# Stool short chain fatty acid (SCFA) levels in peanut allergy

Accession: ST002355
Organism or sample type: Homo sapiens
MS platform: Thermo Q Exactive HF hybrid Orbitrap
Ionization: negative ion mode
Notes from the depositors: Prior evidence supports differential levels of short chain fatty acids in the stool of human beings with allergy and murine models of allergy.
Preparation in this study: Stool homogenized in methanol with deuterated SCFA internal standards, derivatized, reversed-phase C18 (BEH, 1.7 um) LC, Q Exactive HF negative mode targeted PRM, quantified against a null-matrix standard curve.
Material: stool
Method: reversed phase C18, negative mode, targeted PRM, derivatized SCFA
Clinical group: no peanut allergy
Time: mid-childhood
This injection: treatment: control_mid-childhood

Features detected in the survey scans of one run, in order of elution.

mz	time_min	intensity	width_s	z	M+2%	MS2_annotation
215.0097	4.02	1.4e6	3	-	-
162.0190	4.02	4.1e5	3	-	-
233.1548	4.02	4.0e5	3	1	-
190.0143	4.02	2.5e5	4	-	-
171.0194	4.02	1.4e5	3	-	-
346.1241	4.02	8.3e4	1	-	-
157.0111	4.02	6.8e4	56	-	-
245.1607	4.02	5.5e4	2	-	-
239.1230	4.02	5.5e4	2	-	-
165.0186	4.02	3.8e4	6	-	-
197.0756	4.02	3.6e4	4	-	-
209.0664	4.02	3.4e4	5	-	-
213.1040	4.02	3.1e4	3	-	-
257.8194	4.05	1.1e5	82	-	-
255.8223	4.06	1.1e5	74	-	-
265.8512	4.06	9.2e4	66	-	-
267.8483	4.06	6.1e4	58	-	-
338.8594	4.06	3.7e4	7	-	-
259.8164	4.06	3.6e4	6	-	-
328.9041	4.06	4.9e4	22	-	-
290.8541	4.07	8.7e4	7	-	-
257.8568	4.08	6.6e4	8	-	-
218.9632	4.08	3.5e4	15	-	-
173.9256	4.09	7.4e5	13	1	-
153.8678	4.09	8.7e4	10	-	-
187.8731	4.09	8.5e4	35	-	-
182.8995	4.09	7.7e4	28	-	-
164.8968	4.09	6.2e4	10	-	-
157.8622	4.09	5.2e4	12	-	-
159.8593	4.09	3.5e4	10	-	-
177.8442	4.09	3.0e4	46	-	-
209.9211	4.09	3.0e4	10	-	-
163.8967	4.09	4.8e5	10	-	-
194.9239	4.09	3.3e5	32	-	-
165.8937	4.09	1.5e5	10	-	-
219.9499	4.09	7.5e4	10	-	-
155.8648	4.09	5.8e4	10	-	-
264.8595	4.09	3.9e4	16	-	-
250.8876	4.09	3.5e4	19	-	-
192.9284	4.10	8.5e5	30	-	-
174.9257	4.10	8.5e4	11	-	-
196.9215	4.10	5.5e4	19	-	-
184.9155	4.11	3.5e5	90	-	-
260.9165	4.11	2.2e5	23	-	-
218.8537	4.11	5.1e4	16	-	-
176.8835	4.11	2.8e4	36	-	-
247.9238	4.11	4.0e4	28	-	-
324.8590	4.11	4.3e4	27	-	-
256.8466	4.12	4.2e4	23	-	-
171.9311	4.12	4.0e4	10	-	-
251.8223	4.12	3.4e4	42	-	-
261.8926	4.12	1.2e5	86	-	-
216.8536	4.12	1.1e5	25	-	-
309.8568	4.12	8.5e4	23	-	-
307.8752	4.13	4.1e4	42	1	-
209.9351	4.13	3.7e4	64	-	-
311.8522	4.13	3.4e4	17	-	-
232.0034	4.13	3.2e5	5	1	-
185.9156	4.13	4.7e4	65	-	-
179.9357	4.14	1.1e5	31	-	-
252.9036	4.14	6.4e4	44	-	-
355.8623	4.14	3.5e4	22	-	-
262.9120	4.14	8.3e4	22	-	-
213.8730	4.14	3.4e4	64	-	-
207.9309	4.15	2.2e6	97	1	-
261.8512	4.15	3.2e5	58	-	-
257.9138	4.15	8.7e4	95	-	-
262.8514	4.15	4.8e4	32	-	-
193.9318	4.15	3.4e4	20	-	-
253.9553	4.16	7.7e4	76	-	-
246.8865	4.16	6.1e4	80	-	-
170.9435	4.16	3.8e4	4	-	-
235.9904	4.16	3.6e4	10	-	-
223.9022	4.16	3.0e4	9	-	-
205.9356	4.17	1.4e5	93	-	-
171.8312	4.18	4.9e4	12	-	-
327.9743	4.18	4.2e4	99	-	-
189.8703	4.18	5.3e4	38	-	-
271.9215	4.19	1.6e5	98	-	-
275.9189	4.19	1.6e5	87	-	-
353.8964	4.19	9.2e4	104	-	-
273.9187	4.20	5.7e4	89	-	-
174.8866	4.20	8.6e4	52	-	-
311.8338	4.20	5.2e4	35	-	-
286.9085	4.20	3.4e4	105	-	-
239.9030	4.21	1.2e5	103	-	-
235.9440	4.21	8.7e4	93	-	-
263.8897	4.21	8.1e4	89	-	-
259.8562	4.21	3.7e4	41	-	-
377.8442	4.22	2.9e4	16	-	-
371.9014	4.23	9.6e4	172	-	-
252.9165	4.23	5.6e4	103	-	-
335.8914	4.23	5.5e4	108	-	-
225.8972	4.24	4.8e5	102	-	-
164.9563	4.24	1.2e5	6	-	-
329.8388	4.24	6.7e4	53	-	-
171.8312	4.24	6.5e4	5	-	-
241.8825	4.25	1.3e5	73	-	-
331.9329	4.25	8.1e4	96	-	-
420.8418	4.25	5.6e4	80	-	-
235.8610	4.25	3.6e4	5	-	-
170.9435	4.25	4.3e4	4	-	-
350.8588	4.26	3.6e4	78	-	-
285.9089	4.29	4.7e5	156	-	-
171.8310	4.29	5.8e4	3	-	-
293.8852	4.29	3.2e4	92	-	-
349.9379	4.30	5.9e4	99	-	-
209.9266	4.30	4.6e4	103	-	-
342.8252	4.30	3.4e4	60	-	-
352.8541	4.31	2.5e5	99	-	-
164.9563	4.31	1.1e5	10	-	-
170.9435	4.31	4.1e4	3	-	-
223.9021	4.31	3.2e4	11	-	-
301.9186	4.31	2.9e4	97	-	-
241.8920	4.31	7.8e4	59	-	-
189.9207	4.33	4.9e4	32	-	-
170.9435	4.33	3.8e4	1	-	-
237.9302	4.34	8.4e4	172	-	-
356.8310	4.35	4.6e4	66	-	-
170.9435	4.35	4.2e4	1	-	-
279.9550	4.35	3.6e4	93	-	-
352.8723	4.35	3.5e4	61	-	-
219.8624	4.36	5.6e4	71	-	-
235.8618	4.40	3.8e4	4	-	-
283.9135	4.40	3.4e4	99	-	-
211.8305	4.40	3.0e4	56	-	-
215.8683	4.41	5.0e5	80	1	-
171.8312	4.41	6.4e4	7	-	-
203.8441	4.41	5.1e4	70	-	-
160.9347	4.42	3.6e4	78	-	-
207.8365	4.43	7.2e5	83	1	33
217.8654	4.43	3.3e5	78	-	-
197.8076	4.43	2.1e5	60	-	-
235.9901	4.43	3.9e4	8	-	-
282.9500	4.43	3.2e4	97	-	-
227.8943	4.43	1.6e5	102	-	-
197.9227	4.43	8.3e4	35	-	-
235.8631	4.45	3.6e4	3	-	-
281.9503	4.45	4.9e5	145	-	-
171.8312	4.45	6.9e4	4	-	-
233.9468	4.45	4.1e4	50	-	-
303.9139	4.49	3.8e5	168	-	-
164.9563	4.49	9.8e4	10	-	-
170.9436	4.49	4.2e4	4	-	-
171.8311	4.50	6.3e4	2	-	-
235.9920	4.55	3.2e4	1	-	-
235.8633	4.55	3.1e4	1	-	-
365.8841	4.55	4.8e4	164	-	-
171.8311	4.56	7.1e4	3	-	-
170.9436	4.56	3.7e4	3	-	-
251.8637	4.58	4.2e4	65	-	-
167.8360	4.60	2.4e5	93	-	-
195.8105	4.60	1.6e5	62	-	-
199.8046	4.60	9.7e4	37	-	-
170.9435	4.60	3.4e4	1	-	-
205.8395	4.60	7.5e5	80	-	-
253.8608	4.61	4.2e4	65	-	-
235.8635	4.61	2.9e4	8	-	-
223.9020	4.62	3.4e4	59	-	-
171.8311	4.63	8.2e4	5	-	-
235.9901	4.64	3.8e4	16	-	-
170.9436	4.67	4.1e4	8	-	-
164.9563	4.68	8.7e4	3	-	-
430.9845	4.70	2.9e4	4	-	-
441.0134	4.70	2.8e5	3	1	96
432.9816	4.70	4.4e4	3	-	-
445.0075	4.71	8.2e4	3	1	12
251.0787	4.72	3.9e4	5	-	-
181.1539	4.73	7.8e4	4	1	-
210.0517	4.74	1.1e5	4	1	-
164.9563	4.74	9.2e4	33	-	-
170.9436	4.75	3.5e4	3	-	-
173.8286	4.76	3.5e4	90	-	-
229.9878	4.79	5.6e4	4	-	-
235.8608	4.80	3.7e4	18	-	-
224.0676	4.80	4.1e4	5	-	-
170.9436	4.86	3.8e4	4	-	-
170.9436	4.95	3.9e4	5	-	-
186.1131	4.97	3.4e4	3	-	-
170.9435	4.98	3.6e4	2	-	-
170.9436	5.02	3.7e4	6	-	-
171.8312	5.04	8.8e4	29	-	-
197.9227	5.04	7.0e4	35	-	-
157.0111	5.05	4.3e4	112	-	-
427.1475	5.08	3.8e4	3	-	-
235.9888	5.11	2.8e4	1	-	-
175.1161	5.14	8.7e4	3	1	-
171.8312	5.14	5.8e4	3	-	-
235.9913	5.14	3.2e4	6	-	-
170.9436	5.15	3.6e4	5	-	-
232.7640	5.16	6.9e4	5	-	-
234.7615	5.16	4.9e4	5	-	-
235.8617	5.16	3.2e4	9	-	-
299.0556	5.17	2.0e5	4	1	34
381.0149	5.17	1.2e5	3	1	-
263.0788	5.17	6.8e6	3	1	1
331.0665	5.17	3.3e5	3	1	-
408.0016	5.17	1.3e5	4	1	-
264.0763	5.17	9.7e4	3	1	-
230.7663	5.17	5.7e4	5	-	-
359.9698	5.17	5.1e4	4	-	-
399.0539	5.17	4.7e4	3	1	-
361.0466	5.17	4.5e4	3	-	-
475.9891	5.17	3.5e4	3	1	-
393.0372	5.17	3.3e4	3	-	-
326.0746	5.17	1.2e5	4	1	-
321.0375	5.17	4.6e4	4	-	-
387.9441	5.17	3.0e4	4	-	-
361.9675	5.18	3.6e4	4	-	-
226.9947	5.20	5.6e4	43	-	-
170.9435	5.20	3.4e4	2	-	-
179.9357	5.22	5.1e4	36	-	-
170.9436	5.22	3.5e4	3	-	-
171.8311	5.26	8.0e4	19	-	-
164.9563	5.27	8.7e4	13	-	-
282.0735	5.28	1.1e5	3	1	-
235.9909	5.30	3.2e4	16	-	-
170.9436	5.33	3.5e4	3	-	-
169.8332	5.35	2.3e5	89	-	-
268.1135	5.35	1.1e5	3	1	-
265.0946	5.36	6.5e4	4	1	-
235.8609	5.38	3.0e4	6	-	-
290.0535	5.39	3.4e4	3	-	-
224.0676	5.47	4.8e5	4	1	-
235.8621	5.51	3.1e4	11	-	-
181.0442	5.52	7.0e4	8	1	-
180.0409	5.53	8.6e5	9	-	-
216.0179	5.54	3.7e4	9	-	-
170.9436	5.54	3.4e4	2	-	-
243.0372	5.54	3.1e4	8	-	-
252.0628	5.58	4.8e5	4	1	1	C10H10N3O5-
171.8311	5.60	7.0e4	11	-	-
346.1161	5.64	2.8e4	3	1	-
235.8616	5.66	3.2e4	24	-	-
171.8314	5.67	4.4e4	2	-	-
270.1259	5.68	3.2e4	3	-	-
197.1233	5.69	8.8e4	2	-	-
232.7639	5.69	6.7e4	12	-	-
197.1262	5.70	1.0e5	2	1	-
170.9436	5.70	4.1e4	10	-	-
297.9621	5.71	3.0e4	7	-	-
323.9379	5.72	4.8e4	7	-	-
166.0139	5.72	3.8e4	1	-	-
162.9817	5.72	3.6e4	22	-	-
226.9948	5.72	1.1e5	129	1	-
170.9436	5.72	4.8e4	4	-	-
184.9155	5.73	1.9e5	140	-	-
341.9987	5.73	1.2e5	6	1	-
299.0014	5.73	4.9e4	7	-	-
395.1596	5.73	4.4e4	4	1	-
226.9112	5.73	4.3e4	11	-	-
233.0526	5.73	2.4e6	5	1	33
198.0727	5.73	2.9e5	6	1	-
293.9670	5.73	1.9e5	7	1	71
311.0693	5.73	9.1e4	5	-	-
409.9864	5.73	9.0e4	6	-	-
321.9411	5.73	7.0e4	5	-	-
153.0520	5.73	4.4e4	6	-	-
295.0437	5.73	3.9e4	5	-	-
308.0504	5.73	3.6e4	5	-	-
154.0693	5.73	3.1e4	5	-	-
197.0754	5.73	2.9e7	6	1	1
260.0718	5.73	6.2e5	6	1	2
243.0815	5.73	4.3e5	6	1	-
196.0694	5.73	3.0e5	6	-	-
315.0122	5.73	5.3e4	6	-	-
294.9746	5.73	4.6e4	5	-	-
234.7615	5.73	4.4e4	12	-	-
331.9701	5.73	4.1e4	6	-	-
295.0530	5.73	3.3e4	5	-	-
296.9725	5.73	2.9e4	6	-	-
431.1364	5.74	6.0e4	5	-	-
428.1174	5.74	4.6e4	4	-	-
178.0251	5.74	4.4e4	5	-	-
406.9675	5.74	4.3e4	5	-	-
151.0505	5.74	2.9e4	5	-	-
195.0539	5.74	1.3e5	5	1	-
236.0529	5.74	7.7e4	6	-	-
265.0637	5.74	5.8e4	6	-	-
338.9798	5.74	5.3e4	4	1	-
235.9908	5.74	3.5e4	7	-	-
234.0498	5.74	3.1e4	5	-	-
287.1080	5.74	3.0e4	5	-	-
303.9957	5.74	2.9e4	6	-	-
318.9222	5.75	3.7e4	6	-	-
392.1410	5.75	3.5e4	4	1	-
447.0530	5.75	3.2e4	5	-	-
194.0569	5.75	1.3e7	6	1	1
230.0338	5.75	9.6e5	6	1	33
257.0530	5.75	2.5e5	6	1	-
450.0718	5.75	3.6e4	5	-	-
240.0626	5.76	1.5e5	5	-	-
290.9481	5.76	9.8e4	6	1	55
152.0457	5.76	4.1e4	5	-	-
311.9934	5.76	2.8e4	6	-	-
284.0891	5.76	5.3e4	3	-	-
262.0447	5.76	3.0e4	5	-	-
330.0947	5.77	1.3e5	3	1	-
197.1228	5.77	5.7e4	2	-	-
196.0635	5.77	4.8e4	6	-	-
206.0566	5.77	3.7e4	3	-	-
162.9817	5.77	3.4e4	70	-	-
178.8149	5.78	3.2e4	12	-	-
168.9887	5.78	4.0e4	57	-	-
164.9563	5.79	8.2e4	22	-	-
230.7662	5.79	5.3e4	12	-	-
266.0673	5.79	4.4e4	3	-	-
220.0614	5.80	8.7e4	3	-	-
179.9357	5.80	4.6e4	68	-	-
198.9360	5.84	4.9e4	95	-	-
170.9436	5.85	3.4e4	3	-	-
163.8967	5.86	8.5e4	35	-	-
261.8926	5.86	4.8e4	36	-	-
305.0644	5.87	3.0e4	6	-	-
173.8285	5.87	3.5e4	62	-	-
263.8897	5.87	3.3e4	35	-	-
170.9436	5.90	3.6e4	3	-	-
265.8512	5.91	5.1e4	51	-	-
164.9563	5.92	7.6e4	134	-	-
255.8223	5.92	6.4e4	45	-	-
267.8483	5.92	3.1e4	65	-	-
190.9280	5.93	1.3e5	65	1	-
257.8194	5.93	6.0e4	64	-	-
170.9436	5.96	3.8e4	4	-	-
189.1319	5.96	5.9e4	3	1	-
170.9436	6.02	3.7e4	3	-	-
357.0846	6.02	6.5e4	3	1	-
169.8333	6.07	2.5e5	62	-	-
212.9790	6.07	3.4e4	96	-	-
266.0786	6.09	1.2e5	3	1	-
233.9538	6.11	2.0e5	3	1	8
353.1472	6.13	3.2e4	3	1	-
154.0138	6.14	2.6e5	3	-	-
257.0682	6.19	1.5e5	3	1	-
167.8360	6.20	2.4e5	62	-	-
171.8311	6.27	8.7e4	61	-	-
284.1416	6.30	1.2e5	3	1	-
287.0789	6.31	4.7e4	3	1	-
282.0735	6.34	5.1e4	3	1	-
266.0786	6.38	2.9e4	3	-	-
292.0580	6.44	8.3e4	3	1	-
163.8967	6.44	6.9e4	28	-	-
327.0586	6.47	3.5e4	3	-	-
264.0629	6.48	5.3e5	3	1	-
360.9538	6.48	3.3e4	3	-	-
238.0832	6.59	2.4e5	3	1	-
337.1159	6.60	4.8e4	3	1	-
309.9637	6.65	3.8e4	3	-	-
234.0522	6.69	1.8e5	3	1	-
154.0137	6.75	4.1e4	3	-	-
187.0971	6.76	1.4e5	4	1	-
282.1290	6.78	5.5e4	6	-	-
206.0570	6.84	5.8e4	3	1	-
279.1102	6.84	2.9e4	3	-	-
213.0502	6.87	1.7e5	1	-	-
213.0403	6.87	6.4e4	2	-	-
234.7614	6.87	4.0e4	9	-	-
325.1177	6.87	3.5e4	3	-	-
180.9888	6.88	4.8e4	41	-	-
214.1010	6.89	4.3e5	4	1	-
463.1930	6.89	1.3e5	3	1	34
281.0918	6.89	8.6e4	4	-	-
260.1132	6.89	7.2e4	4	-	-
337.9694	6.89	5.9e4	5	-	-
317.0251	6.89	3.0e4	4	-	-
249.0809	6.89	3.6e6	4	1	32
276.1000	6.89	8.4e5	4	-	-
427.2160	6.89	1.0e5	3	-	-
315.0298	6.89	6.2e4	4	-	-
482.1281	6.89	6.2e4	4	-	-
339.9660	6.89	4.5e4	4	-	-
311.0720	6.89	4.1e4	5	-	-
311.0814	6.89	3.7e4	4	-	-
303.1362	6.89	3.3e4	4	-	-
209.0760	6.89	1.4e5	1	-	-
358.0271	6.89	1.2e5	4	1	-
296.0890	6.89	7.5e4	3	-	-
313.9905	6.89	5.0e4	5	-	-
213.1038	6.90	4.2e7	4	1	1
259.1098	6.90	6.0e5	4	-	-
309.9951	6.90	3.5e5	5	1	67
331.0403	6.90	5.9e4	5	-	-
170.9436	6.90	4.4e4	54	-	-
250.0783	6.90	4.4e4	4	-	-
347.9982	6.90	3.9e4	4	-	-
327.0974	6.91	1.2e5	4	1	-
248.0747	6.91	1.1e5	4	-	-
426.0147	6.91	1.0e5	4	-	-
277.1034	6.91	8.3e4	5	1	-
320.0239	6.91	3.9e4	4	-	-
212.0978	6.91	1.2e6	4	-	-
311.0030	6.91	6.0e4	4	-	-
313.0008	6.91	3.5e4	5	-	-
259.0013	6.91	1.5e5	86	-	-
250.0717	6.91	3.6e4	4	-	-
178.8148	6.93	2.9e4	12	-	-
208.0726	6.94	5.4e6	4	1	1
244.0495	6.94	3.6e5	4	1	29
254.0783	6.94	6.4e4	4	1	-
167.8359	6.94	7.0e4	2	-	-
